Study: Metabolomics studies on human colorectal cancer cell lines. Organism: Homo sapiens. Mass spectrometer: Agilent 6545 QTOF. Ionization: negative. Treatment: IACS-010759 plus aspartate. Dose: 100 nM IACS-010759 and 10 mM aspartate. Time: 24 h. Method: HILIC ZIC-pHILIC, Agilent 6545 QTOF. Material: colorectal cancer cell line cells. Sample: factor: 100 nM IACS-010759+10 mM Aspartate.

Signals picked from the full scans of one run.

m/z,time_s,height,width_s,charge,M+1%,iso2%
407.927,1464,1.9e3,13,-,-,-
234.940,1465,2.1e3,9,-,-,-
270.907,1466,2.2e3,15,-,-,-
336.920,1466,1.9e3,8,-,-,-
238.127,1466,1.9e3,22,-,-,-
411.089,1466,1.9e3,22,-,-,-
234.924,1470,2.9e3,20,-,-,-
352.098,1470,2.5e3,18,-,-,-
259.921,1470,2.1e3,57,-,-,-
408.922,1471,2.8e3,7,-,-,-
581.956,1471,2.1e3,78,-,-,-
96.990,1472,4.4e3,9,-,-,-
177.912,1473,3.2e3,14,-,-,-
112.937,1475,5.5e3,16,-,-,-
138.941,1475,1.9e3,16,-,-,-
273.903,1476,6.7e3,9,-,-,-
112.951,1476,2.9e3,17,-,-,-
352.864,1476,2.0e3,8,-,-,-
198.970,1477,7.2e3,552,-,-,-
189.032,1477,2.2e3,19,-,-,-
128.035,1477,2.0e3,19,-,-,-
789.987,1477,1.9e3,68,-,-,-
225.004,1478,2.2e3,34,-,-,-
96.981,1479,5.6e3,5,-,-,-
416.088,1479,2.7e3,76,-,-,-
156.949,1480,3.2e3,7,-,-,-
352.097,1480,2.4e3,22,-,-,-
435.106,1480,7.1e3,5,-,-,-
178.910,1480,2.4e3,23,-,-,-
417.095,1483,8.0e3,8,-,-,-
326.032,1484,2.8e3,41,-,-,-
373.081,1484,2.1e3,43,-,-,-
178.893,1484,1.9e3,17,-,-,-
173.973,1485,3.0e3,28,-,-,-
199.954,1485,1.9e3,49,-,-,-
258.940,1486,3.7e3,15,-,-,-
137.987,1486,2.9e3,34,-,-,-
250.967,1486,2.5e3,15,-,-,-
198.970,1488,7.7e3,7,1,14,-
78.978,1488,2.5e3,48,-,-,-
96.979,1489,6.3e3,32,-,-,-
239.158,1491,2.8e3,10,-,-,-
693.970,1492,1.8e3,158,-,-,-
328.946,1494,6.2e3,18,-,-,-
335.038,1495,2.4e3,9,-,-,-
314.885,1495,2.2e3,39,-,-,-
242.979,1496,2.9e3,32,-,-,-
376.857,1497,2.0e3,28,-,-,-
139.001,1498,2.5e3,90,-,-,-
347.103,1498,2.4e3,52,-,-,-
235.007,1498,2.2e3,59,-,-,-
303.544,1498,2.0e3,12,-,-,-
241.965,1499,3.4e3,64,-,-,-
196.921,1499,6.0e3,5,-,-,-
189.032,1500,2.6e3,42,-,-,-
258.940,1501,3.9e3,4,-,-,-
118.928,1501,2.3e3,14,-,-,-
426.576,1501,2.3e3,11,-,-,-
302.929,1501,2.4e3,33,-,-,-
342.025,1502,2.6e3,64,-,-,-
197.974,1502,2.1e3,11,-,-,-
174.972,1502,1.9e3,17,-,-,-
197.959,1503,3.5e3,24,-,-,-
329.092,1503,2.5e3,64,-,-,-
88.988,1504,3.8e3,46,-,-,-
273.903,1504,3.5e3,5,-,-,-
426.078,1504,2.9e3,62,-,-,-
252.997,1505,2.8e3,16,-,-,-
314.884,1505,1.9e3,5,-,-,-
437.087,1505,1.9e3,26,-,-,-
336.900,1506,3.1e3,46,-,-,-
330.926,1506,2.4e3,11,-,-,-
310.936,1506,2.3e3,4,-,-,-
373.083,1507,2.1e3,17,-,-,-
178.908,1508,2.2e3,31,-,-,-
417.095,1509,7.7e3,6,-,-,-
242.980,1509,2.2e3,10,-,-,-
171.013,1509,1.8e3,59,-,-,-
330.922,1509,2.8e3,28,-,-,-
145.114,1509,2.4e3,20,-,-,-
249.994,1511,7.6e3,58,-,-,-
257.925,1511,2.0e3,14,-,-,-
145.098,1511,5.2e3,17,-,-,-
254.919,1512,1.9e3,41,-,-,-
120.973,1513,6.1e3,115,-,-,-
120.988,1513,5.1e3,122,-,-,-
510.900,1513,1.8e3,6,-,-,-
257.928,1514,2.0e3,9,-,-,-
330.943,1515,2.1e3,7,-,-,-
196.921,1516,3.9e3,7,-,-,-
164.999,1516,2.2e3,9,-,-,-
250.966,1518,3.1e3,149,-,-,-
485.903,1522,7.4e3,5,-,-,-
466.892,1522,4.3e3,23,1,28,34
258.940,1522,3.8e3,28,-,-,-
197.957,1526,3.0e3,11,-,-,-
174.959,1526,2.2e3,7,-,-,-
197.964,1528,2.5e3,9,-,-,-
257.929,1528,2.0e3,7,-,-,-
588.879,1529,3.5e3,10,1,42,-
564.880,1530,2.3e3,6,-,-,-
432.900,1530,2.0e3,7,-,-,-
156.945,1530,1.8e3,11,-,-,-
111.009,1530,2.4e3,115,-,-,-
326.030,1531,2.2e3,9,-,-,-
96.990,1532,3.4e3,7,-,-,-
344.062,1533,2.4e3,55,-,-,-
411.111,1534,2.0e3,11,-,-,-
418.098,1536,2.4e3,11,-,-,-
347.105,1536,2.1e3,16,-,-,-
78.971,1536,2.2e3,6,-,-,-
87.009,1537,2.0e3,24,-,-,-
196.908,1538,5.9e3,9,-,-,-
177.896,1538,2.3e3,21,-,-,-
603.985,1538,2.2e3,8,-,-,-
314.886,1538,1.9e3,44,-,-,-
197.958,1538,3.0e3,5,-,-,-
197.972,1538,2.1e3,5,-,-,-
268.010,1539,2.7e3,49,-,-,-
174.957,1539,2.5e3,25,-,-,-
253.038,1539,2.3e3,5,-,-,-
376.857,1540,2.6e3,37,-,-,-
273.885,1540,5.1e3,33,-,-,-
511.875,1540,2.1e3,22,-,-,-
335.038,1540,2.0e3,25,-,-,-
417.095,1541,7.8e3,13,-,-,-
250.947,1542,6.4e3,170,-,-,-
310.935,1542,3.2e3,21,-,-,-
242.979,1542,2.5e3,16,-,-,-
302.929,1543,2.3e3,7,-,-,-
197.963,1544,2.9e3,14,-,-,-
390.911,1544,2.1e3,18,-,-,-
492.862,1545,2.3e3,56,-,-,-
156.945,1545,1.9e3,10,-,-,-
242.961,1549,4.3e3,13,-,-,-
310.934,1549,2.6e3,5,-,-,-
197.958,1549,2.5e3,7,-,-,-
563.883,1550,2.8e3,7,-,-,-
165.000,1550,1.9e3,3,-,-,-
486.901,1551,8.2e3,9,-,-,-
432.897,1551,2.1e3,133,-,-,-
232.930,1552,7.4e3,23,-,-,-
273.903,1553,2.2e3,4,-,-,-
196.921,1554,2.8e3,5,-,-,-
188.998,1554,2.2e3,64,-,-,-
434.123,1554,2.0e3,5,-,-,-
411.113,1554,2.0e3,13,-,-,-
326.032,1556,2.2e3,29,-,-,-
329.945,1556,2.1e3,72,-,-,-
156.908,1558,2.3e3,14,-,-,-
302.934,1558,2.1e3,24,-,-,-
828.989,1559,2.7e3,542,-,-,-
603.987,1559,2.4e3,8,-,-,-
589.879,1559,2.1e3,12,-,-,-
191.036,1560,5.5e3,107,-,-,-
352.075,1560,2.0e3,33,-,-,-
329.924,1561,3.7e3,142,-,-,-
336.898,1561,3.1e3,6,-,-,-
509.878,1561,2.4e3,104,-,-,-
198.968,1561,7.7e3,34,-,-,-
330.923,1561,3.9e3,99,-,-,-
273.903,1561,2.1e3,3,-,-,-
466.893,1563,5.8e3,7,-,-,-
350.860,1566,2.0e3,39,-,-,-
96.960,1567,7.7e3,95,-,-,-
326.032,1568,2.5e3,16,-,-,-
118.918,1568,2.2e3,6,-,-,-
411.112,1569,3.3e3,11,-,-,-
174.956,1570,3.2e3,30,-,-,-
302.931,1570,2.3e3,49,-,-,-
570.869,1570,2.0e3,6,-,-,-
173.120,1570,2.2e3,23,-,-,-
510.876,1571,7.8e3,132,-,-,-
426.077,1571,3.0e3,13,-,-,-
232.929,1572,8.3e3,5,-,-,-
342.024,1572,2.4e3,54,-,-,-
165.037,1572,2.8e3,139,-,-,-
510.901,1573,4.4e3,21,-,-,-
171.013,1573,2.1e3,56,-,-,-
173.974,1573,2.1e3,30,-,-,-
268.993,1573,1.9e3,17,-,-,-
173.104,1574,4.3e3,23,-,-,-
352.872,1574,2.0e3,16,-,-,-
512.873,1574,2.6e3,78,-,-,-
640.858,1574,2.5e3,5,-,-,-
467.892,1575,2.1e3,5,-,-,-
79.958,1575,1.9e3,45,-,-,-
273.903,1575,1.9e3,7,-,-,-
336.919,1576,2.2e3,3,-,-,-
196.920,1576,2.1e3,7,-,-,-
436.109,1578,4.8e3,11,-,-,-
146.040,1578,4.0e3,255,-,-,-
370.883,1578,3.6e3,64,-,-,-
208.025,1578,6.4e3,146,-,-,-
344.062,1578,3.7e3,36,-,-,-
587.855,1578,3.3e3,120,-,-,-
544.871,1578,2.7e3,14,-,-,-
589.852,1579,5.0e3,110,-,-,-
511.875,1579,3.3e3,98,-,-,-
426.101,1579,2.2e3,20,-,-,-
249.994,1580,4.7e3,41,-,-,-
389.913,1580,3.2e3,26,-,-,-
347.104,1580,2.7e3,50,-,-,-
426.579,1580,2.0e3,24,-,-,-
240.142,1580,1.9e3,41,-,-,-
249.992,1581,4.0e3,5,-,-,-
326.030,1581,2.9e3,22,-,-,-
197.972,1582,2.3e3,6,-,-,-
242.979,1583,2.5e3,23,-,-,-
240.160,1584,2.0e3,27,-,-,-
196.908,1584,2.9e3,26,-,-,-
174.959,1585,2.5e3,12,-,-,-
272.903,1586,4.3e3,30,-,-,-
156.945,1587,2.0e3,39,-,-,-
665.832,1589,2.1e3,83,-,-,-
466.893,1590,7.6e3,16,-,-,-
590.851,1590,4.1e3,113,-,-,-
390.911,1590,2.6e3,7,-,-,-
242.961,1590,4.8e3,45,-,-,-
434.121,1590,2.7e3,15,-,-,-
257.925,1591,2.4e3,60,-,-,-
335.042,1592,2.7e3,14,-,-,-
195.922,1592,2.4e3,108,-,-,-
426.577,1592,1.9e3,3,2,49,-
347.125,1593,1.9e3,45,-,-,-
603.987,1593,2.1e3,15,-,-,-
666.829,1595,5.5e3,114,-,-,-
544.871,1596,3.1e3,8,-,-,-
198.969,1597,7.5e3,16,-,-,-
174.956,1597,2.9e3,21,-,-,-
467.893,1598,2.5e3,19,-,-,-
488.876,1599,3.3e3,103,-,-,-
648.818,1599,3.2e3,117,-,-,-
389.914,1599,3.1e3,9,-,-,-
174.971,1599,2.1e3,16,-,-,-
570.842,1600,4.1e3,103,-,-,-
570.867,1600,2.1e3,6,-,-,-
189.047,1600,1.8e3,16,-,-,-
252.998,1601,5.9e3,137,-,-,-
437.089,1601,2.3e3,47,-,-,-
468.891,1601,2.2e3,16,-,-,-
197.959,1601,3.6e3,62,-,-,-
492.863,1601,2.7e3,105,-,-,-
240.143,1601,2.4e3,4,-,-,-
273.884,1601,2.1e3,25,-,-,-
418.076,1602,4.5e3,209,-,-,-
667.829,1602,2.6e3,100,-,-,-
376.030,1603,2.3e3,55,-,-,-
566.850,1603,2.1e3,99,-,-,-
412.113,1604,2.1e3,15,-,-,-
164.051,1605,4.6e3,170,-,-,-
303.543,1605,2.1e3,22,-,-,-
546.843,1605,2.4e3,38,-,-,-
352.865,1607,2.0e3,6,-,-,-
334.544,1607,2.9e3,43,-,-,-
233.924,1607,2.2e3,18,-,-,-
512.872,1607,2.0e3,40,-,-,-
352.870,1607,1.9e3,12,-,-,-
326.035,1608,2.7e3,20,-,-,-
156.945,1609,2.1e3,20,-,-,-
606.862,1609,2.0e3,105,-,-,-
409.923,1610,3.9e3,22,-,-,-
807.989,1610,2.9e3,484,-,-,-
640.860,1611,3.4e3,3,-,-,-
232.942,1612,6.4e3,32,-,-,-
240.143,1612,1.9e3,9,-,-,-
196.904,1613,2.2e3,5,-,-,-
326.031,1613,3.3e3,7,-,-,-
391.092,1613,2.7e3,128,-,-,-
389.913,1616,3.0e3,3,-,-,-
411.111,1618,7.7e3,30,-,-,-
466.893,1618,7.6e3,6,-,-,-
603.986,1618,2.5e3,6,-,-,-
325.538,1619,2.2e3,13,-,-,-
198.969,1620,7.2e3,28,-,-,-
487.901,1620,3.0e3,14,-,-,-
78.977,1620,1.8e3,22,-,-,-
326.032,1620,3.0e3,6,-,-,-
426.079,1621,4.7e3,85,-,-,-
251.031,1621,3.2e3,93,-,-,-
189.031,1622,3.6e3,6,-,-,-
336.920,1622,3.0e3,7,-,-,-
335.036,1622,2.4e3,6,2,68,-
390.911,1622,2.5e3,9,-,-,-
189.047,1622,2.0e3,5,-,-,-
373.082,1623,2.4e3,110,-,-,-
467.891,1623,2.2e3,21,-,-,-
436.110,1624,5.2e3,5,-,-,-
234.924,1624,1.9e3,8,-,-,-
197.961,1624,2.8e3,11,-,-,-
571.840,1625,1.8e3,93,-,-,-
389.891,1626,6.3e3,162,-,-,-
468.867,1626,3.8e3,129,-,-,-
389.915,1626,2.8e3,11,-,-,-
418.097,1628,2.1e3,7,-,-,-
581.957,1628,1.9e3,44,-,-,-
233.942,1628,1.9e3,4,-,-,-
326.031,1629,2.6e3,11,-,-,-
196.904,1629,2.5e3,5,-,-,-
416.087,1629,2.1e3,61,-,-,-
409.901,1630,7.7e3,151,-,-,-
467.868,1630,4.5e3,120,-,-,-
330.923,1630,2.8e3,32,-,-,-
412.115,1630,2.2e3,14,-,-,-
334.859,1630,2.0e3,130,-,-,-
163.987,1631,2.7e3,11,-,-,-
240.143,1632,2.5e3,20,-,-,-
174.972,1632,2.2e3,7,-,-,-
165.018,1633,4.1e3,120,-,-,-
347.101,1634,3.3e3,5,-,-,-
336.919,1634,3.1e3,10,-,-,-
196.910,1634,2.7e3,16,-,-,-
545.844,1634,2.4e3,103,-,-,-
668.827,1634,2.4e3,93,-,-,-
197.974,1634,2.0e3,5,-,-,-
640.859,1635,3.8e3,5,-,-,-
240.160,1636,3.0e3,20,1,27,-
78.977,1636,2.1e3,9,-,-,-
189.032,1638,4.1e3,66,-,-,-
273.887,1638,1.8e3,18,-,-,-
544.845,1639,6.1e3,113,-,-,-
121.030,1639,3.4e3,150,-,-,-
334.565,1639,2.1e3,14,-,-,-
198.970,1639,6.7e3,6,-,-,-
335.040,1639,3.2e3,61,-,-,-
238.146,1639,3.2e3,56,-,-,-
642.831,1639,3.0e3,97,-,-,-
303.546,1639,2.6e3,25,-,-,-
343.056,1640,2.0e3,85,-,-,-
174.959,1641,3.6e3,7,-,-,-
389.914,1641,3.3e3,22,-,-,-
197.959,1641,3.2e3,33,-,-,-
196.905,1641,2.2e3,4,-,-,-
342.024,1641,2.1e3,55,-,-,-
390.890,1641,5.6e3,140,-,-,-
565.854,1642,2.9e3,97,-,-,-
326.037,1643,3.1e3,32,-,-,-
807.989,1643,2.4e3,95,-,-,-
274.893,1643,6.8e3,37,-,-,-
434.099,1643,6.6e3,91,-,-,-
344.041,1643,6.5e3,142,-,-,-
196.911,1643,2.6e3,3,-,-,-
268.009,1644,3.1e3,85,-,-,-
410.900,1645,3.9e3,153,-,-,-
467.891,1645,2.5e3,16,-,-,-
451.077,1645,2.9e3,65,-,-,-
208.042,1647,3.2e3,135,-,-,-
956.971,1647,1.9e3,490,-,-,-
334.544,1648,3.7e3,51,-,-,-
274.912,1650,2.9e3,8,-,-,-
437.089,1650,2.6e3,75,-,-,-
121.043,1650,2.0e3,129,-,-,-
326.031,1651,3.1e3,11,-,-,-
197.973,1651,2.2e3,19,-,-,-
78.978,1651,2.0e3,11,-,-,-
640.833,1652,7.9e3,108,-,-,-
666.858,1652,2.0e3,4,-,-,-
488.875,1653,2.9e3,22,-,-,-
189.047,1653,1.9e3,9,-,-,-
426.100,1653,2.6e3,25,-,-,-
196.906,1655,2.6e3,11,-,-,-
312.548,1655,2.0e3,32,-,-,-
622.822,1656,2.2e3,108,-,-,-
426.579,1657,2.7e3,83,-,-,-
370.880,1657,4.2e3,58,-,-,-
336.919,1658,4.2e3,9,1,28,-
413.098,1658,3.7e3,72,-,-,-
344.062,1659,3.5e3,90,-,-,-
641.833,1659,3.4e3,104,-,-,-
272.903,1659,3.2e3,60,-,-,-
329.092,1659,2.4e3,133,-,-,-
257.943,1659,2.0e3,7,-,-,-
156.959,1659,2.3e3,12,-,-,-
360.035,1659,1.9e3,41,-,-,-
347.125,1659,1.9e3,39,-,-,-
347.103,1660,3.9e3,85,-,-,-
188.093,1660,3.9e3,47,-,-,-
412.114,1660,3.2e3,3,-,-,-
335.042,1660,3.2e3,20,-,-,-
414.876,1660,2.7e3,70,-,-,-
718.809,1660,2.3e3,72,1,59,-
546.843,1660,2.0e3,47,-,-,-
418.099,1661,2.7e3,22,-,-,-
603.986,1661,2.3e3,8,-,-,-
197.973,1661,2.1e3,7,-,-,-
345.044,1661,2.0e3,44,-,-,-
251.031,1662,2.4e3,23,-,-,-
234.942,1662,1.9e3,7,-,-,-
238.127,1662,7.8e3,86,-,-,-
233.039,1662,2.9e3,107,-,-,-
257.924,1662,2.8e3,35,-,-,-
489.089,1662,2.3e3,8,-,-,-
409.923,1663,3.2e3,4,-,-,-
352.869,1663,2.5e3,42,-,-,-
249.995,1663,2.4e3,25,-,-,-
294.896,1664,2.7e3,16,-,-,-
490.068,1664,2.0e3,72,-,-,-
412.091,1666,7.2e3,67,-,-,-
242.103,1666,2.4e3,70,-,-,-
189.032,1667,4.4e3,55,-,-,-
